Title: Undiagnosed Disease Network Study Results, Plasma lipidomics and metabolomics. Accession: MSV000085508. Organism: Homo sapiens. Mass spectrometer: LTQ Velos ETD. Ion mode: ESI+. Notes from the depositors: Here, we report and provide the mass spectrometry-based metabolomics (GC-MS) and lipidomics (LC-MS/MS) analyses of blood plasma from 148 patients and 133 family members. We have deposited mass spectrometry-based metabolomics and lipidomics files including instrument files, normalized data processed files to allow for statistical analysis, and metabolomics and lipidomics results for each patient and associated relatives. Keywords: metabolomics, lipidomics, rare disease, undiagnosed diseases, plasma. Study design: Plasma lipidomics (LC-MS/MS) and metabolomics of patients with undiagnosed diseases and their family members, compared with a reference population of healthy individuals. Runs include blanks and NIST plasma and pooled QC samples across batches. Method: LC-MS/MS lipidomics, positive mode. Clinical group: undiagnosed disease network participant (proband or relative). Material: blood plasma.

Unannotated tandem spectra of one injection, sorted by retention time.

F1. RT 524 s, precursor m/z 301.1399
301.1432:1000; 240.2328:26

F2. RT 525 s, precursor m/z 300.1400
282.3297:1000; 283.2632:407; 241.1329:134; 171.1903:117
220.1876:93; 168.1851:79; 226.0983:73; 272.3122:65
210.8675:63; 154.1587:61; 240.0725:54; 244.0071:48
162.0356:47; 212.1841:45; 236.1751:45; 203.0310:44
265.0473:43; 217.2175:39; 264.2011:37; 262.8386:36
243.2664:35; 95.1171:35; 195.1314:27; 111.0795:26
186.1683:26; 216.1395:24

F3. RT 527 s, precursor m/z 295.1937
277.1390:1000; 263.1403:272; 235.0491:169; 123.0011:92
278.2047:91; 165.1084:89; 221.1548:80; 178.9669:80
237.1151:78; 137.1062:77; 143.1185:64; 181.0625:63
259.1857:63; 253.1224:60; 149.0937:55; 97.0243:54
249.1067:53; 109.0926:52; 125.0718:50; 267.2369:49
167.0662:48; 163.0615:48; 195.1718:44; 185.1388:43
193.0922:43; 154.9310:42; 111.0294:42; 245.2152:38
95.1010:36; 191.0805:35; 207.1452:33; 213.1383:33
211.0714:31; 157.0238:29; 177.0321:27; 239.1163:27

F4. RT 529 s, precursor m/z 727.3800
669.2079:1000; 642.2054:485; 709.1852:444; 667.4937:386
653.1887:250; 682.6950:164; 691.1796:153; 502.9576:147
471.2233:139; 685.5204:134; 607.4886:133; 481.4690:131
597.2679:129; 395.0618:124; 710.4586:123; 623.4698:114
683.5868:113; 433.4122:109; 323.2283:107; 629.2394:105
619.5312:101; 387.2766:100; 184.0930:96; 651.5465:91
573.5184:91; 425.4636:90; 547.4702:89; 555.3555:88
616.6445:88; 588.5547:85; 611.2506:79; 539.7105:76
371.1468:76; 595.4309:76; 524.3094:75; 546.8676:71

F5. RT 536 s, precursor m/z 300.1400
283.2528:1000; 282.2404:190; 197.0696:52; 264.3131:32
237.1139:29; 236.2474:22

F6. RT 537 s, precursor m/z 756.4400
669.2349:1000; 671.3242:531; 658.3342:416; 738.1477:374
713.1705:239; 635.1264:228; 662.1833:226; 697.3842:198
739.2248:198; 613.1854:182; 696.3694:179; 698.5415:150
720.5260:149; 661.2742:143; 680.3545:120; 283.2097:93
636.1949:81; 623.5358:73; 726.3716:65; 620.5155:63
627.5670:63; 729.3273:61; 625.3932:59; 457.0936:56
656.2015:55; 724.1753:53; 464.2885:53; 184.0364:53
475.0339:52; 160.9781:52; 699.3430:51; 638.1507:51
682.2274:47; 412.2377:45; 679.4418:44; 728.7042:44

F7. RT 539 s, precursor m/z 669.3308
613.2690:1000; 369.1829:998; 557.2069:534; 669.3301:453
313.1202:298; 181.0262:170; 283.1095:134; 245.0942:80
353.1887:31; 227.0474:29; 383.1980:28; 501.1442:28
339.1730:27; 189.0310:24

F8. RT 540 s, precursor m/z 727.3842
327.2258:1000; 669.3787:993; 709.5039:890; 642.2653:710
668.6603:511; 328.1782:455; 547.3937:434; 667.6495:380
653.3351:371; 710.5058:304; 670.3663:282; 465.3110:273
689.6085:262; 597.3942:249; 609.5720:234; 691.3572:221
611.4071:208; 645.4539:206; 546.4340:203; 393.3904:199
539.6479:193; 629.4667:192; 718.6736:192; 319.0900:188
623.2524:185; 353.4195:184; 365.3033:180; 355.2444:174
483.5636:164; 401.1413:163; 658.3714:151; 369.2123:150
654.4060:150; 467.2388:146; 603.4632:141; 351.2650:141

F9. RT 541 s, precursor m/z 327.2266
309.3090:1000; 251.1560:655; 267.1710:381; 253.2538:304
133.0293:276; 136.9794:257; 197.0191:243; 310.3030:210
283.0932:180; 291.2744:177; 179.2259:171; 177.1830:167
265.2805:160; 221.1020:133; 281.3064:131; 295.3611:127
308.2619:120; 210.9518:100; 185.1148:98; 271.1951:98
164.1223:94; 269.3072:94; 223.1394:92; 237.1089:90
98.9934:88; 215.0923:84; 123.1447:82; 174.9515:81
285.2152:80; 313.7309:75; 121.0434:74; 153.0738:74
151.1378:69; 205.1929:67; 299.2536:66; 209.1497:65

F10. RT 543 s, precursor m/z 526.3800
508.3158:1000; 507.3166:483; 183.9933:260; 185.0124:108
186.0189:70; 506.3193:48

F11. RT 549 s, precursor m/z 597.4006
219.1743:1000; 565.3818:26; 163.1122:21

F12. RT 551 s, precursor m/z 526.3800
184.0732:1000; 104.1068:468; 185.0768:393; 526.3766:342
186.0776:291; 105.1100:134; 508.3669:130; 343.3112:31

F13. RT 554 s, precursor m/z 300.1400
282.2711:1000; 283.2126:890; 254.2883:306; 240.1605:160
264.7210:106; 195.1591:98; 106.0762:91; 113.1383:85
267.0689:79; 224.0795:65; 189.2119:59; 210.0287:52
140.1818:51; 256.0204:44; 100.0733:43; 231.9956:43
133.0023:41; 158.1325:40; 168.0158:40; 258.1001:39
196.0537:39; 199.1776:38; 140.9474:38; 239.1903:36
212.0880:34; 187.1001:33; 124.0746:31; 177.1703:27
242.1774:26; 235.2338:21; 191.1820:21

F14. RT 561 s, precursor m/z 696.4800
664.3651:1000; 611.1836:549; 679.3810:463; 638.2683:414
309.3045:153; 612.2470:108; 637.2087:105; 678.3555:104
610.5480:49; 635.0040:48; 639.3362:46; 661.4307:44
227.2284:40; 526.2435:36; 525.3729:34; 622.4684:31
574.7650:29; 669.1949:29; 561.1140:29; 636.2524:26
651.3117:23; 512.3105:20; 609.6088:20

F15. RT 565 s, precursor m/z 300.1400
282.2488:1000; 283.1915:901; 214.7745:356; 255.1647:155
225.1366:155; 177.0592:134; 167.9325:129; 272.1009:119
205.1710:113; 155.1436:100; 81.0510:98; 241.9890:92
245.0871:90; 198.0673:86; 109.1466:80; 243.1613:71
265.8020:67; 211.2208:63; 212.2697:61; 209.1711:61
240.0948:60; 148.9307:57; 158.8996:54; 206.9202:50
200.2224:48; 240.9999:43; 163.9783:42; 169.1917:35
90.0092:32; 139.0382:32; 182.0872:25; 216.0863:21
152.0967:21

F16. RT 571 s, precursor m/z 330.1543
207.0744:1000; 313.1429:358; 268.3182:322; 186.1988:277
312.2372:235; 269.3302:113; 145.0846:96; 270.2345:88
258.3184:82; 188.1306:49; 272.2606:48; 135.0434:45
255.0583:41; 200.8995:39; 311.2082:39; 301.1174:36
284.3227:35; 181.0691:34; 169.1230:31; 294.0949:31
252.2237:26; 111.1356:26; 266.7480:25; 200.0481:25
222.2132:25; 183.0346:23; 288.2462:23; 295.2496:23
300.1936:23; 207.8922:22; 233.1040:21; 146.1392:21

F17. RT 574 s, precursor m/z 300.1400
283.1002:1000; 282.1704:902; 264.2282:496; 167.9455:429
236.8517:175; 272.2497:174; 254.0719:174; 211.0890:146
107.9581:143; 265.1929:141; 123.9642:138; 197.0916:127
157.9401:126; 240.0962:117; 227.1394:114; 135.9283:111
255.2599:103; 244.2535:98; 212.2582:89; 258.1329:84
206.9023:80; 125.0017:74; 226.0308:74; 129.0049:70
117.1098:59; 85.0834:52; 179.0318:49; 210.0902:46
256.9956:46; 97.0762:36; 138.1418:35; 221.1193:34
266.2286:31; 176.2007:31; 159.8075:29; 114.1080:27

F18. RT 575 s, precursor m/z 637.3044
581.2285:1000; 393.0847:466; 337.0131:158; 525.1570:156
469.0820:125; 413.0097:67; 449.1090:51; 306.9679:35
363.2406:31; 371.1378:20

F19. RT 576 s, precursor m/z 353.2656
335.2213:1000; 230.1914:880; 109.1000:218; 293.2492:207
295.2453:195; 317.3339:187; 111.1220:181; 137.1133:175
233.2100:146; 265.1743:145; 173.1506:122; 172.1059:121
247.1808:111; 309.2861:101; 275.2828:101; 221.2442:101
171.0657:99; 191.1311:97; 95.1282:95; 207.1382:83
307.1378:65; 125.0787:63; 161.1642:54; 209.1554:53
239.1708:51; 237.2263:48; 235.2022:48; 179.1739:46
183.0643:45; 297.2787:43; 169.0699:41; 124.1355:38
149.1232:36; 175.8922:35; 113.0990:35; 164.0623:33

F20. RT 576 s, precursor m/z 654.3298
598.2231:1000; 542.1606:435; 637.3058:386; 541.1573:140
597.2196:126; 409.0632:90; 329.0973:82; 410.0665:75
330.1002:74; 99.0262:31; 352.9997:30; 486.0999:21

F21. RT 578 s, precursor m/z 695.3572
677.4245:1000; 637.3134:536; 456.9597:449; 453.1718:405
609.9293:404; 597.2448:385; 621.2708:241; 635.4484:233
471.2081:227; 678.3024:206; 565.4340:203; 649.4066:132
468.1865:127; 521.4578:126; 397.1446:124; 620.5460:113
663.3270:96; 613.5320:83; 232.9746:83; 320.3255:81
612.6653:79; 598.0115:75; 659.0458:72; 371.3082:71
579.4131:70; 589.2177:69; 505.3976:68; 223.0044:67
622.4534:65; 547.3994:63; 507.2456:63; 493.2960:62
294.9337:62; 299.0981:62; 445.4265:62; 567.1383:62

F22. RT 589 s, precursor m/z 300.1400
283.1701:1000; 282.2708:471; 254.1702:233; 226.2276:138
225.1377:83; 242.1397:72; 240.2333:66; 223.0049:62
211.1662:55; 97.0835:55; 258.2653:49; 224.1961:39
222.1176:36; 246.9375:35; 168.1630:35; 191.1365:34
170.1890:34; 139.1582:32; 184.0908:27; 195.1006:27
165.0767:26; 106.1148:25; 250.0066:24; 124.0198:24
153.0315:22

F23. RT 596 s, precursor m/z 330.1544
207.0407:1000; 185.9470:309; 313.1393:271; 268.2103:247
312.1290:134; 145.0399:97; 269.2579:90; 272.1475:88
311.2062:84; 187.0076:70; 295.1678:68; 298.2256:61
285.8812:49; 288.0999:47; 213.1426:45; 245.0074:44
254.0771:42; 284.1544:35; 107.9347:33; 208.1743:31
302.0981:29; 165.0556:28; 266.9825:24; 188.1204:24
203.0525:24; 139.9526:24; 271.3067:22; 169.1086:21
73.0146:21; 278.2033:21; 270.1292:20

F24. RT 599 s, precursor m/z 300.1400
283.1792:1000; 281.8863:666; 167.9918:203; 241.0666:167
239.1679:152; 156.0995:142; 214.1186:126; 258.2547:87
153.9594:71; 264.0751:63; 195.0258:61; 255.2512:59
229.1130:57; 124.9958:49; 210.0048:44; 99.0232:40
265.1205:39; 169.1194:35; 120.0538:32; 114.0471:27
171.0681:27; 211.1263:26; 165.8962:23; 240.1192:22

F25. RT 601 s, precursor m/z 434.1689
385.0497:1000; 237.0117:313; 416.9031:221; 415.4401:28

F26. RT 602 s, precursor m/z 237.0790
219.2581:1000; 104.0665:567; 201.2577:173; 105.1067:168
179.0720:167; 195.0102:114; 159.0180:91; 218.2620:82
220.0198:56; 205.0959:54; 123.1057:47; 207.1712:41
162.0941:41; 147.1813:33; 171.1082:31; 95.0845:29
160.9660:28; 113.1460:28; 167.1667:27; 125.0773:26
56.0304:25; 121.0383:25; 209.0469:23; 99.1031:21

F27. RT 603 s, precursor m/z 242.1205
225.2053:1000; 181.9131:836; 224.0854:819; 207.1348:209
197.2199:200; 142.0616:182; 200.1605:168; 151.9821:167
183.9975:152; 206.2016:146; 196.1328:136; 169.0378:119
179.1223:107; 178.1191:92; 210.0805:90; 109.1115:84
81.0497:81; 183.0499:74; 153.0016:70; 156.9852:68
84.0102:67; 166.0849:62; 227.2423:59; 130.9801:55
207.9974:45; 154.0032:42; 129.0701:39; 128.0453:38
156.1003:34; 148.0665:33; 127.1059:32; 136.0767:30
171.1008:30; 132.0126:28; 189.2231:26; 105.0332:26

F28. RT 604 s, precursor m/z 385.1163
163.0604:1000; 281.0511:240; 181.0710:193; 299.0615:168
149.0448:111; 237.0794:52; 297.0459:48; 146.0923:47
385.1176:34; 147.0655:20

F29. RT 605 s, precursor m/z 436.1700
387.0177:1000; 419.1017:190; 239.0763:141; 418.4659:99
237.0188:86; 238.1217:58; 417.4498:53

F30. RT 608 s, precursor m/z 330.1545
207.0834:1000; 313.1724:322; 268.2311:291; 185.9490:213
312.3791:202; 258.1260:109; 270.1315:89; 311.2412:80
298.2849:78; 272.1239:72; 271.1088:71; 269.2161:65
255.1389:65; 145.1684:65; 183.9565:59; 175.1909:50
169.0640:44; 314.9201:39; 294.1246:38; 295.0912:38
165.1414:38; 289.7355:37; 253.0728:36; 111.0970:36
137.1313:34; 164.1149:33; 212.0533:33; 138.9445:33
216.1544:32; 209.1060:30; 97.1015:29; 200.1454:28
108.9779:27; 307.0661:27; 295.7627:27; 187.1909:26

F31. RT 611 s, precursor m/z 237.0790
219.1713:1000; 104.0657:509; 179.0422:176; 201.1989:175
209.0794:171; 195.1616:170; 191.0935:160; 177.1022:149
181.1158:99; 105.0338:86; 155.0672:78; 158.9762:68
113.1135:62; 97.0938:59; 218.0603:49; 161.1031:48
191.9133:45; 163.0802:40; 205.1737:39; 122.0655:37
133.1207:36; 206.2569:34; 220.2034:34; 115.0822:31
172.1264:31; 83.0824:29; 171.1585:28; 85.0675:24
109.0228:21

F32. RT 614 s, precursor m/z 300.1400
283.2431:1000; 282.2155:492; 242.2900:404; 258.2976:380
168.1060:355; 211.1747:345; 213.1145:259; 254.1921:230
170.0181:224; 188.1488:217; 290.2941:210; 267.9993:191
224.0363:178; 140.0376:153; 164.9630:140; 80.8741:130
200.2039:118; 200.8212:104; 207.1919:102; 141.0266:100
215.0357:96; 143.1359:95; 257.1943:92; 143.8546:74
136.8594:69; 272.2403:61; 176.8646:59; 224.9969:44
123.8936:43; 256.1107:29

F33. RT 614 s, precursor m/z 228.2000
211.1223:1000; 193.1143:988; 175.0874:402; 210.2279:208
97.0692:33; 151.0600:30; 95.0342:30; 109.0966:25
129.0679:23

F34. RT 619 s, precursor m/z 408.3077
390.2250:1000; 250.0398:545; 221.0680:468; 362.2615:466
391.2208:452; 248.9530:351; 266.0816:290; 348.0770:224
294.1292:209; 222.1336:184; 220.1890:169; 349.1772:169
373.1523:142; 376.2925:119; 294.9019:116; 337.1904:115
364.1378:101; 323.9360:94; 372.1987:81; 141.0678:78
344.8834:76; 334.2715:70; 366.3491:66; 351.1449:64
385.1415:61; 350.0992:56; 341.1370:55; 265.0693:55
367.2427:55; 100.9892:54; 323.1247:52; 113.0405:52
109.0430:49; 175.1170:46; 195.9249:45; 124.9825:43

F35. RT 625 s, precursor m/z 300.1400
282.2448:1000; 283.2511:916; 167.9528:195; 198.2209:178
193.0919:147; 264.2495:134; 255.1065:129; 190.2388:126
160.1050:117; 230.2013:108; 203.9899:100; 148.0079:99
107.0661:90; 136.8862:78; 265.2553:78; 254.1304:73
179.0023:69; 256.2975:66; 272.0179:65; 257.0508:62
266.2065:62; 164.0692:62; 158.0292:59; 214.8568:57
108.0814:56; 180.9026:56; 85.0640:53; 244.9866:51
125.0061:45; 97.9298:40; 154.1191:35; 185.0500:28

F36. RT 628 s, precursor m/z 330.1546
207.0960:1000; 268.3046:256; 312.2760:240; 313.1467:193
186.0763:193; 269.3274:143; 272.1927:111; 256.2634:89
255.1710:79; 230.2539:62; 258.0781:57; 254.0122:49
187.0002:46; 145.1109:46; 136.9897:43; 124.0615:42
196.2104:39; 286.1059:38; 198.1214:36; 197.2478:35
288.9980:31; 271.0669:28; 181.1004:28; 184.1151:24
169.1630:24; 123.1205:23; 250.8628:22; 194.1117:22

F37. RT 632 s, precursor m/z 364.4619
346.4267:1000; 347.3880:869; 240.1770:181; 307.1297:179
303.2950:159; 209.0714:155; 345.7141:147; 323.2621:146
308.3299:144; 168.1865:97; 185.1249:96; 265.2075:95
305.1241:91; 304.2090:90; 192.0200:79; 133.0812:71
157.1041:71; 329.3571:69; 226.0248:56; 202.9691:56
276.1171:55; 205.0616:55; 277.2433:54; 275.2654:54
237.0858:53; 318.3389:49; 328.1950:48; 258.2314:43
235.2554:42; 297.3297:41; 357.1220:41; 300.9485:40
180.9342:40; 282.2889:39; 301.9323:39; 84.0779:38

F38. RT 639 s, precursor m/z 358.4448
318.8565:1000; 328.8523:659; 269.9668:272; 296.8653:160
267.9686:156; 196.1691:134; 235.2449:113; 319.9031:111
294.3590:107; 205.0070:103

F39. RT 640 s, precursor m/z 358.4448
340.2493:1000; 341.3328:886; 243.1229:279; 299.2551:211
295.2135:184; 236.9719:180; 156.8606:180; 316.9729:178
138.9020:148; 210.1130:145; 263.2317:138; 110.0031:136
181.0726:131; 211.1062:130; 197.1656:128; 323.2126:126
314.1952:111; 255.1956:111; 241.1732:103; 215.1327:97
165.0048:95; 80.9987:90; 305.2880:89; 189.1685:85
313.2538:83; 175.9382:74; 209.1896:72; 325.1951:72
253.2007:70; 102.0942:70; 229.0337:69; 342.2055:68
190.2290:67; 277.2040:65; 293.0918:64; 257.0996:61

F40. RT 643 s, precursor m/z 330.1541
330.1555:1000; 186.0582:123; 145.1044:76; 258.0983:13
